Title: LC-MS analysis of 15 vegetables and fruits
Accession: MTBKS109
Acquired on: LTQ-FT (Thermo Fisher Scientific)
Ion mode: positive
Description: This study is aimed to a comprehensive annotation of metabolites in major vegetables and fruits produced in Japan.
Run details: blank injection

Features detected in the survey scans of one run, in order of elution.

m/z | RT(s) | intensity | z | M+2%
532.582 | 5954 | 5.0e3 | - | -
463.131 | 5956 | 4.0e3 | - | -
458.278 | 5956 | 3.4e3 | - | -
645.594 | 5958 | 5.3e3 | - | -
371.101 | 5958 | 3.2e3 | - | -
600.469 | 5960 | 4.8e3 | - | -
343.266 | 5960 | 4.4e3 | - | -
446.120 | 5960 | 3.9e3 | - | -
283.282 | 5963 | 5.6e3 | - | -
920.553 | 5963 | 4.0e3 | - | -
649.794 | 5965 | 8.0e3 | - | -
341.251 | 5967 | 5.3e3 | - | -
463.131 | 5967 | 4.1e3 | - | -
645.584 | 5967 | 3.9e3 | - | -
668.599 | 5969 | 7.0e3 | 1 | -
581.442 | 5969 | 4.4e3 | - | -
430.317 | 5969 | 4.0e3 | - | -
526.431 | 5969 | 3.5e3 | - | -
526.067 | 5969 | 3.2e3 | - | -
1380.797 | 5971 | 4.9e3 | - | -
409.149 | 5971 | 4.4e3 | - | -
283.263 | 5971 | 3.2e3 | - | -
480.292 | 5974 | 7.7e3 | - | -
502.122 | 5974 | 5.5e3 | - | -
953.849 | 5978 | 3.2e3 | - | -
350.266 | 5982 | 6.0e3 | 1 | -
556.443 | 5982 | 4.7e3 | - | -
441.876 | 5982 | 4.7e3 | - | -
581.395 | 5984 | 6.1e3 | - | -
354.319 | 5984 | 4.8e3 | - | -
480.285 | 5984 | 4.7e3 | - | -
552.337 | 5987 | 7.8e3 | - | -
338.342 | 5987 | 7.3e3 | - | -
736.439 | 5987 | 5.6e3 | - | -
328.321 | 5987 | 4.5e3 | - | -
849.731 | 5987 | 3.9e3 | - | -
441.869 | 5987 | 3.5e3 | - | -
502.125 | 5989 | 4.5e3 | - | -
690.401 | 5989 | 3.5e3 | - | -
441.884 | 5991 | 5.0e3 | - | -
